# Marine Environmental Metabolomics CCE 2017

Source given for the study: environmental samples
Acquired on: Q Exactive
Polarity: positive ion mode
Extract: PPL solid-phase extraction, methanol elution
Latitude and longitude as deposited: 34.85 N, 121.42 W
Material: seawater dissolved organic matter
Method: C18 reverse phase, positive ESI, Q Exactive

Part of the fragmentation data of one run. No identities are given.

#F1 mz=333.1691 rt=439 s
# s, >20%
241.1593 / 269.1539 / 287.1639 / 315.1589 / 333.1689
# m, 5-20%
107.0857 / 133.1014 / 171.1169 / 185.1329 / 199.1483 / 227.1436 / 287.2004 / 297.1489 / 315.1956

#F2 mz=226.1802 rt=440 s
# s, >20%
81.0701 / 163.1483 / 180.1749 / 226.1806
# m, 5-20%
83.0857 / 93.0700 / 95.0855 / 97.1013 / 107.0857 / 121.1012 / 162.0077 / 173.1331 / 181.1586 / 198.1853

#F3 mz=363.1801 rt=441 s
# s, >20%
257.1532 / 271.1693 / 299.1635 / 317.1746 / 327.1593 / 345.1697 / 363.1790
# m, 5-20%
107.0858 / 133.1015 / 253.1592 / 281.1541 / 285.1486 / 303.1584 / 345.2079

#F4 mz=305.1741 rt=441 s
# s, >20%
173.0963 / 245.1537 / 305.1746
# m, 5-20%
145.1011 / 149.0965 / 191.1065 / 195.1014 / 227.1433 / 241.1584 / 259.1696 / 269.1540 / 287.1642
# w, <5%
171.1171 / 287.1285

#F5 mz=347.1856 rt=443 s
# s, >20%
283.1692 / 301.1797 / 311.1640 / 329.1372 / 329.1749 / 347.1855
# m, 5-20%
145.1014 / 171.1173 / 173.0961 / 199.1124 / 241.1593 / 269.1536 / 283.1329 / 287.1643

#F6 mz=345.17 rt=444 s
# s, >20%
299.1646 / 327.1589 / 345.1690
# m, 5-20%
95.0858 / 119.0856 / 157.1019 / 185.1331 / 197.1331 / 239.1438 / 253.1587 / 255.1741 / 271.1699 / 281.1533 / 327.1960

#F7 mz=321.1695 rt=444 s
# s, >20%
215.1435 / 257.1537 / 261.1490 / 275.1642 / 285.1483 / 303.1588 / 321.1692
# m, 5-20%
121.1014 / 133.1015 / 159.1171 / 173.1325 / 229.1579 / 243.1386 / 303.1953

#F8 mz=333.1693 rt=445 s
# s, >20%
269.1537 / 287.1639 / 315.1584 / 315.1959 / 333.1688
# m, 5-20%
133.1013 / 157.1015 / 171.1175 / 185.1327 / 227.1433 / 241.1583 / 273.1487 / 287.1999 / 297.1485

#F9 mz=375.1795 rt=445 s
# s, >20%
357.1696 / 375.1792
# m, 5-20%
157.1015 / 209.1328 / 269.1537 / 283.1694 / 297.1481 / 311.1639 / 311.2010 / 313.1792 / 329.1751 / 339.1596 / 357.1323 / 357.2078

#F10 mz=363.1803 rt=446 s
# s, >20%
243.1381 / 257.1532 / 271.1690 / 285.1479 / 299.1635 / 317.1752 / 327.1591 / 345.1700 / 363.1796
# m, 5-20%
157.1015 / 159.1173 / 197.1326 / 239.1434 / 303.1582

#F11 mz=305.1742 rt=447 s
# s, >20%
159.1173 / 241.1597 / 245.1530 / 259.1696 / 269.1540 / 287.1641 / 305.1746
# m, 5-20%
107.0856 / 119.0857 / 157.1014 / 185.1328 / 199.1486 / 227.1440 / 287.1288

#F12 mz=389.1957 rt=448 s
# s, >20%
371.1850 / 389.1952
# m, 5-20%
119.0858 / 133.1013 / 159.1172 / 195.1166 / 209.1328 / 283.1699 / 297.1851 / 307.1689 / 325.1792 / 343.1913 / 353.1746 / 371.1480

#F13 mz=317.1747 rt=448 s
# s, >20%
271.1697 / 299.1641 / 317.1747
# m, 5-20%
119.0861 / 121.1016 / 145.1015 / 157.1017 / 171.1173 / 197.1332 / 253.1591 / 257.1544 / 281.1538 / 299.1269 / 299.2010

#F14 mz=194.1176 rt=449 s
# s, >20%
135.0441 / 194.1178
# m, 5-20%
112.0759
# w, <5%
107.0492

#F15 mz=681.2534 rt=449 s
# s, >20%
681.2529
# m, 5-20%
339.1320 / 365.1116 / 563.2272 / 589.2066
# w, <5%
78.0790 / 123.0815 / 186.0188 / 237.9680 / 264.8691 / 450.0977 / 486.2192 / 607.2249

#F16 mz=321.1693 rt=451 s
# s, >20%
119.0857 / 159.1171 / 229.1589 / 257.1534 / 261.1491 / 275.1641 / 285.1480 / 303.1584 / 303.1946 / 321.1692
# m, 5-20%
107.0856 / 133.1012 / 187.1484 / 243.1388

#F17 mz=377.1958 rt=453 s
# s, >20%
285.1843 / 313.1791 / 331.1906 / 341.1744 / 359.1856 / 377.1980
# m, 5-20%
145.1015 / 213.1283 / 253.1595 / 271.1690 / 285.1481 / 295.1683 / 299.1635 / 331.1528

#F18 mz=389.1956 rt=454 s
# s, >20%
325.1791 / 353.1743 / 371.1854 / 389.1949
# m, 5-20%
107.0855 / 109.0650 / 157.1014 / 209.1328 / 283.1693 / 297.1850 / 307.1708 / 311.1637 / 329.1749 / 343.1913

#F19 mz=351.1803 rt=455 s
# s, >20%
107.0856 / 109.1013 / 133.1011 / 145.1013 / 159.1170 / 245.1539 / 259.1700 / 269.1531 / 287.1638 / 305.1746 / 315.1590 / 315.1960 / 333.1694 / 351.1785

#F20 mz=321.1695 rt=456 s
# s, >20%
107.0859 / 121.1010 / 133.1011 / 145.1013 / 171.1168 / 173.1331 / 179.1070 / 215.1438 / 257.1533 / 275.1635 / 285.1483 / 303.1587 / 303.1944 / 321.1692

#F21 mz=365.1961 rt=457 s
# s, >20%
125.0599 / 219.1382 / 231.1745 / 259.1692 / 277.1797 / 283.1691 / 301.1791 / 329.1737 / 347.1854 / 365.1947
# m, 5-20%
135.1170 / 173.1327 / 195.1375 / 319.1907

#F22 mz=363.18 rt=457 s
# s, >20%
159.1170 / 271.1693 / 285.1481 / 299.1639 / 317.1750 / 327.1588 / 327.1958 / 345.1696 / 345.2071 / 363.1794
# m, 5-20%
157.1013 / 171.1171 / 257.1539 / 281.1531

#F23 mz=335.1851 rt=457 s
# s, >20%
119.0857 / 145.1015 / 159.1172 / 173.1326 / 185.1326 / 201.1281 / 243.1742 / 271.1691 / 289.1437 / 289.1796 / 299.1633 / 317.1380 / 317.1748 / 335.1850

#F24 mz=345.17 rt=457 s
# s, >20%
299.1641 / 327.1594 / 345.1691
# m, 5-20%
107.0859 / 121.1010 / 133.1011 / 173.0965 / 225.1646 / 253.1590 / 257.1533 / 271.1689 / 281.1540 / 309.1484 / 327.1955

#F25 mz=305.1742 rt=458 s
# s, >20%
145.1012 / 159.1169 / 241.1592 / 245.1541 / 259.1692 / 269.1540 / 287.1639 / 305.1741
# m, 5-20%
121.1017 / 171.1164 / 173.1326 / 185.1324 / 199.1490 / 287.1283

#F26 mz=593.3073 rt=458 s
# s, >20%
81.0701 / 99.0806 / 132.0445 / 157.1229 / 251.1857
# m, 5-20%
83.0858 / 85.0649 / 106.0653 / 117.0911 / 143.1069 / 175.1333 / 233.1752 / 343.1288 / 517.2573

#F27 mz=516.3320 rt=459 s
# s, >20%
498.3226 / 516.3328
# m, 5-20%
266.1743 / 416.2805 / 438.3000
# w, <5%
109.0650 / 135.0803 / 454.3268 / 480.3102 / 498.2565

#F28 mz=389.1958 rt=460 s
# s, >20%
371.1852 / 389.1947
# m, 5-20%
107.0858 / 145.1013 / 157.1010 / 183.1171 / 229.1235 / 283.1698 / 297.1842 / 307.1682 / 325.1800 / 343.1903 / 353.1747 / 371.2237

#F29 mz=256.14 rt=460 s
# s, >20%
183.0918 / 211.0867
# m, 5-20%
184.1000
# w, <5%
134.0475

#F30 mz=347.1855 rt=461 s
# s, >20%
283.1691 / 301.1794 / 329.1747 / 347.1843
# m, 5-20%
107.0855 / 157.1017 / 241.1215 / 241.1587 / 255.1745 / 285.1855 / 287.1632 / 301.1436 / 311.1635 / 329.1381

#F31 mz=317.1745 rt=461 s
# s, >20%
155.0856 / 157.1014 / 197.1328 / 215.1434 / 219.1020 / 239.1429 / 267.1382 / 271.1696 / 285.1484 / 299.1640 / 317.1748
# m, 5-20%
131.0858 / 175.1122 / 257.1539

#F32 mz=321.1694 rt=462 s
# s, >20%
159.1171 / 173.0962 / 215.1434 / 257.1538 / 261.1486 / 275.1644 / 285.1483 / 303.1584 / 321.1695
# m, 5-20%
171.1170 / 201.1280 / 211.1485 / 229.1588 / 303.1954

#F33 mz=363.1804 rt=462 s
# s, >20%
119.0856 / 121.1014 / 253.1588 / 257.1531 / 271.1704 / 299.1636 / 309.1489 / 317.1749 / 327.1585 / 345.1699 / 363.1786
# m, 5-20%
95.0856 / 133.1015 / 281.1539

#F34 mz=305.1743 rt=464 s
# s, >20%
159.1172 / 259.1689 / 269.1539 / 287.1643 / 305.1742
# m, 5-20%
107.0858 / 121.1014 / 171.1170 / 173.1328 / 199.1490 / 203.1066 / 227.1442 / 241.1592 / 245.1542

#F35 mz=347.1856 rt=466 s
# s, >20%
283.1692 / 301.1797 / 329.1749 / 347.1850
# m, 5-20%
95.0857 / 159.1173 / 171.1167 / 185.1326 / 223.1485 / 227.1434 / 255.1739 / 269.1536 / 311.1643 / 329.1373

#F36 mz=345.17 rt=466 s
# s, >20%
345.1684
# m, 5-20%
281.1536 / 299.1639 / 327.1589 / 327.1963
# w, <5%
81.0700 / 107.0857 / 119.0858 / 145.1010 / 197.1326 / 253.1603 / 257.1541 / 267.1377 / 309.1477

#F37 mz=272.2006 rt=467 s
# s, >20%
134.0966 / 174.1280 / 216.1387 / 272.2010
# m, 5-20%
158.0967 / 214.1594
# w, <5%
99.0807 / 160.0760 / 198.1272

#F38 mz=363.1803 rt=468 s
# s, >20%
271.1692 / 281.1537 / 285.1479 / 299.1636 / 317.1750 / 327.1590 / 345.1694 / 345.2077 / 363.1789
# m, 5-20%
119.0858 / 145.1013 / 185.1329 / 213.1275 / 299.2002

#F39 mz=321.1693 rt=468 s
# s, >20%
145.1016 / 257.1540 / 275.1644 / 285.1488 / 303.1588 / 321.1695
# m, 5-20%
119.0855 / 121.1015 / 133.1016 / 213.1645 / 215.1435 / 243.1381 / 261.1490 / 303.1949

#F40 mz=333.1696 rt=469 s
# s, >20%
241.1589 / 259.1689 / 269.1539 / 287.1640 / 315.1588 / 315.1961 / 333.1685
# m, 5-20%
121.1012 / 133.1012 / 149.0964 / 171.1169 / 287.1996 / 297.1486 / 297.1850

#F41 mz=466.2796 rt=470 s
# s, >20%
448.2700 / 466.2809
# m, 5-20%
84.0446 / 102.0551 / 124.0758 / 142.0866 / 234.1488
# w, <5%
222.1492

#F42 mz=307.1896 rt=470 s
# s, >20%
111.0442 / 123.0807 / 223.1115 / 233.1177 / 247.1693 / 271.1696 / 289.1792 / 307.1924
# m, 5-20%
173.1326 / 191.1074 / 219.1381 / 229.1599 / 261.1839 / 289.1447

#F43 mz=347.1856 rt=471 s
# s, >20%
283.1689 / 301.1802 / 311.1639 / 329.1749 / 347.1848
# m, 5-20%
145.1013 / 157.1016 / 171.1166 / 227.1072 / 255.1747 / 269.1540 / 287.1642 / 301.1435 / 329.1367

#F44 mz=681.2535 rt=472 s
# s, >20%
681.2540
# m, 5-20%
339.1325 / 365.1115 / 589.2076
# w, <5%
471.1794

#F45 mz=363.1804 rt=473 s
# s, >20%
121.1015 / 257.1535 / 271.1697 / 281.1538 / 299.1638 / 317.1754 / 327.1596 / 345.1706 / 345.2069 / 363.1795
# m, 5-20%
107.0856 / 133.1018 / 171.1174 / 197.1331

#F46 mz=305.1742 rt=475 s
# s, >20%
241.1592 / 259.1698 / 287.1642 / 305.1745
# m, 5-20%
119.0854 / 133.1016 / 157.1014 / 159.1174 / 171.1173 / 185.1331 / 197.1328 / 199.1482 / 245.1547 / 269.1536

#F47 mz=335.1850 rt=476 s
# s, >20%
95.0857 / 121.1013 / 171.1168 / 173.1328 / 243.1388 / 257.1539 / 271.1693 / 275.1637 / 289.1796 / 299.1635 / 317.1748 / 317.2124 / 335.1848
# m, 5-20%
229.1597

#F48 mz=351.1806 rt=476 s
# s, >20%
95.0854 / 107.0858 / 121.1013 / 157.1018 / 159.1175 / 259.1694 / 269.1545 / 273.1494 / 287.1635 / 305.1740 / 315.1590 / 333.1695 / 333.2062 / 351.1782

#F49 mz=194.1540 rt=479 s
# s, >20%
194.1541
# m, 5-20%
135.0442
# w, <5%
83.0857 / 107.0491

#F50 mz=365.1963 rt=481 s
# s, >20%
125.0598 / 147.1173 / 273.1844 / 283.1690 / 291.1950 / 301.1791 / 319.1906 / 329.1739 / 347.1860 / 365.1984
# m, 5-20%
107.0856 / 139.0755 / 171.1171 / 217.1229

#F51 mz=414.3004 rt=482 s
# s, >20%
96.0809 / 414.3013
# m, 5-20%
95.0494 / 98.0965 / 320.2582 / 396.2907
# w, <5%
79.0547 / 81.0575 / 93.0698 / 373.1592 / 373.2015

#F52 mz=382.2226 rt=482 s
# s, >20%
301.1794 / 347.1857 / 365.1965
# m, 5-20%
125.0600 / 139.0757 / 147.1171 / 195.1381 / 217.1225 / 255.1749 / 273.1848 / 283.1695 / 291.1952 / 319.1900 / 329.1739

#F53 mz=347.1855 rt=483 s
# s, >20%
301.1795 / 329.1747 / 347.1843
# m, 5-20%
95.0855 / 133.1012 / 145.1015 / 147.1170 / 157.1015 / 171.1168 / 255.1747 / 269.1535 / 273.1851 / 283.1695 / 311.1642

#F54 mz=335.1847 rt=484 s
# s, >20%
107.0855 / 109.1013 / 133.1016 / 145.1015 / 157.1013 / 159.1171 / 171.1171 / 201.1273 / 271.1693 / 289.1796 / 299.1644 / 317.1747 / 335.1849
# m, 5-20%
187.1479

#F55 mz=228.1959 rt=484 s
# s, >20%
81.0701 / 83.0857 / 95.0856 / 97.1013 / 109.1013 / 133.1014 / 175.1484 / 193.1589
# m, 5-20%
93.0700 / 111.0805 / 119.0855 / 147.1169 / 163.9402 / 228.1972

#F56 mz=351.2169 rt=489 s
# s, >20%
95.0855 / 135.1170 / 195.1385 / 287.1641 / 287.2005 / 315.1960 / 333.1698 / 333.2068 / 351.2184
# m, 5-20%
109.1013 / 119.0857 / 177.1277 / 269.1891 / 315.1590

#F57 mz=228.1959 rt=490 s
# s, >20%
81.0701 / 83.0858 / 95.0856 / 97.1013 / 109.1013 / 133.1013 / 175.1484 / 193.1591
# m, 5-20%
93.0700 / 111.0806 / 119.0856 / 147.1172 / 151.1484 / 228.1970

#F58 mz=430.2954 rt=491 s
# s, >20%
96.0809 / 112.0758 / 430.2958
# m, 5-20%
81.0338 / 81.0701 / 93.0700 / 95.0493 / 107.0857 / 109.0649 / 109.1014 / 119.0856 / 121.0650 / 124.0759 / 126.0914

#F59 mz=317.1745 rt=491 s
# s, >20%
253.1590 / 271.1694 / 299.1639 / 317.1745
# m, 5-20%
119.0859 / 157.1016 / 171.1169 / 183.1166 / 197.1326 / 211.1489 / 225.1643 / 257.1540 / 281.1533 / 299.2000

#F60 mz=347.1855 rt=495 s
# s, >20%
283.1689 / 301.1804 / 329.1755 / 347.1844
# m, 5-20%
157.1024 / 255.1743 / 311.1643
# w, <5%
81.0704 / 119.0859 / 133.1015 / 159.1178 / 285.1843 / 287.1641 / 329.2099

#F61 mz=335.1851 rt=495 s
# s, >20%
109.0648 / 121.1015 / 171.1174 / 173.0962 / 271.1693 / 289.1795 / 299.1639 / 317.1750 / 335.1849
# m, 5-20%
119.0858 / 133.1016 / 229.1588 / 257.1541 / 299.1975

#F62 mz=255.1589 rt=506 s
# s, >20%
195.1381
# m, 5-20%
95.0856 / 109.1013 / 137.0963 / 139.0755 / 149.1327 / 151.1484 / 167.1433 / 191.1432 / 255.1589
# w, <5%
125.0962 / 193.1589

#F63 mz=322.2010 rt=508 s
# s, >20%
287.1639 / 305.1741
# m, 5-20%
119.0855 / 187.1120 / 227.1430 / 322.2021
# w, <5%
83.0492 / 189.1271 / 241.1588 / 269.1531

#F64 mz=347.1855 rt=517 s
# s, >20%
159.1171 / 301.1803 / 329.1751 / 347.1851
# m, 5-20%
145.1015 / 187.1120 / 201.1279 / 229.1225 / 247.1326 / 255.1747 / 269.1546 / 283.1702 / 287.1635 / 311.1629

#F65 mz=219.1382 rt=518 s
# s, >20%
164.0833 / 177.0911 / 219.1382
# m, 5-20%
163.0756 / 191.1068
# w, <5%
121.0649 / 149.0599 / 149.0963

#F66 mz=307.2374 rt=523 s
# s, >20%
289.2272 / 307.2378
# m, 5-20%
261.2322 / 289.1772
# w, <5%
261.1857

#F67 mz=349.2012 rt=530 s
# s, >20%
193.0860 / 203.1066 / 211.1481 / 219.1021 / 221.1174 / 229.1228 / 247.0959 / 257.1539 / 275.1646 / 285.1842 / 303.1950 / 313.1794 / 331.1899 / 349.2014

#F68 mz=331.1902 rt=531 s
# s, >20%
257.1542 / 285.1844 / 313.1794 / 331.1898
# m, 5-20%
107.0858 / 109.1016 / 163.1122 / 197.1322 / 211.1485 / 225.1632 / 229.1228 / 253.1594 / 267.1747 / 271.1690

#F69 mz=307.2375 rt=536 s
# s, >20%
261.2325 / 289.2272 / 307.2377

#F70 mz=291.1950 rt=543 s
# s, >20%
231.1746 / 273.1849 / 291.1950
# m, 5-20%
107.0858 / 133.1013 / 171.1169 / 175.1120 / 203.1434 / 211.1486 / 213.1644 / 229.1591 / 255.1743
# w, <5%
119.0870 / 161.1330

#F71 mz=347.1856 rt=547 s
# s, >20%
159.1171 / 183.1174 / 255.1744 / 257.1905 / 283.1692 / 301.1799 / 347.1855
# m, 5-20%
157.1010 / 171.1169 / 185.0966 / 213.1275 / 237.1634 / 239.1801 / 329.1733

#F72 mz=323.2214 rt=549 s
# s, >20%
91.0544 / 93.0700 / 105.0699 / 119.0856 / 121.1013 / 131.0857 / 133.1013 / 135.1170 / 145.1012 / 147.1169 / 171.1171 / 213.1640 / 231.1745 / 323.2216

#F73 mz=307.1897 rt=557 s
# s, >20%
289.1794 / 307.1900
# m, 5-20%
123.1169 / 133.1012 / 135.0805 / 149.0598 / 159.1172 / 167.0711 / 231.1381 / 243.1749 / 249.1484 / 261.1848 / 271.1688
# w, <5%
179.0707

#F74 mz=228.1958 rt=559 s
# s, >20%
81.0701 / 83.0857 / 95.0856 / 97.1012 / 109.1013 / 119.0857 / 133.1012 / 175.1484 / 193.1589
# m, 5-20%
93.0699 / 111.0806 / 147.1167 / 163.9402 / 181.9511

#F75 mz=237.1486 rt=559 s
# s, >20%
113.0234
# m, 5-20%
83.0858 / 85.0286 / 121.1013 / 125.1326 / 173.1326 / 219.1382 / 237.1488
# w, <5%
201.1279

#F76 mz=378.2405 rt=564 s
# s, >20%
94.0653 / 262.2530
# m, 5-20%
79.0544 / 80.0498 / 91.0543 / 93.0700 / 119.0858 / 133.1014
# w, <5%
105.0699 / 260.2366

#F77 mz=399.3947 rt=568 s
# s, >20%
100.1121 / 381.3842 / 399.3946
# m, 5-20%
117.1388 / 364.3575
# w, <5%
83.0856

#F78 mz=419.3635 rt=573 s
# s, >20%
105.0700 / 117.0700 / 131.0857 / 384.3268 / 401.3530
# m, 5-20%
81.0702 / 95.0856 / 122.0964 / 143.0855 / 145.1012 / 355.3007 / 367.2992
# w, <5%
159.1170 / 187.1482

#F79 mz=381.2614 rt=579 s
# s, >20%
171.0630 / 381.2618
# w, <5%
129.0480 / 145.0430 / 173.0786 / 363.3197

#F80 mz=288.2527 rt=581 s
# s, >20%
88.0758 / 106.0863 / 227.2005
# m, 5-20%
288.2545

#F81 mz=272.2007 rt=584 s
# s, >20%
174.1279 / 214.1592 / 272.2008
# m, 5-20%
199.1356 / 215.1672
# w, <5%
172.1120 / 200.1434

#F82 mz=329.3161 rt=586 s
# s, >20%
268.2635
# m, 5-20%
329.3163

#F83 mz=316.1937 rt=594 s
# s, >20%
149.0598 / 150.0631 / 169.1047 / 186.1313 / 215.1103 / 232.1367
# m, 5-20%
88.0757 / 105.0337 / 127.0576 / 135.1168 / 255.2320 / 270.1896 / 316.1951
# w, <5%
113.0420

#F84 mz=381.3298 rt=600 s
# s, >20%
381.3301
# m, 5-20%
129.0480 / 145.0430 / 363.3192
# w, <5%
113.0168 / 131.0274 / 347.2889 / 365.3008

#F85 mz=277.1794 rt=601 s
# s, >20%
147.0442 / 165.0549 / 221.1176
# m, 5-20%
203.1068 / 259.1693

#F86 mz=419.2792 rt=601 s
# s, >20%
181.1226 / 209.1176 / 419.2804
# m, 5-20%
321.1708 / 401.2315
# w, <5%
81.0704 / 95.0857 / 97.0657 / 97.1014 / 125.0964 / 137.0959 / 153.1273 / 165.0910 / 221.1550

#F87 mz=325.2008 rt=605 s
# s, >20%
209.1176 / 237.1124
# m, 5-20%
153.0549 / 181.0497 / 191.1067 / 269.1385 / 293.1745
# w, <5%
111.0442

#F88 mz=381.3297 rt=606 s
# s, >20%
381.3301
# m, 5-20%
129.0480 / 145.0430 / 363.3192
# w, <5%
113.0169 / 131.0273 / 147.0224 / 320.2957 / 347.2889 / 365.2992

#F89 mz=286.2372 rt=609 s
# s, >20%
128.1071 / 156.1022
# m, 5-20%
174.1127 / 286.2381

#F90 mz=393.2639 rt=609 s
# s, >20%
109.1013 / 137.0963 / 153.0912 / 183.1381 / 211.1329
# m, 5-20%
97.0651 / 113.0598 / 155.1071 / 165.1281 / 193.1221 / 393.2674

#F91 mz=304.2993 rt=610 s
# s, >20%
91.0544 / 212.2376 / 304.2997
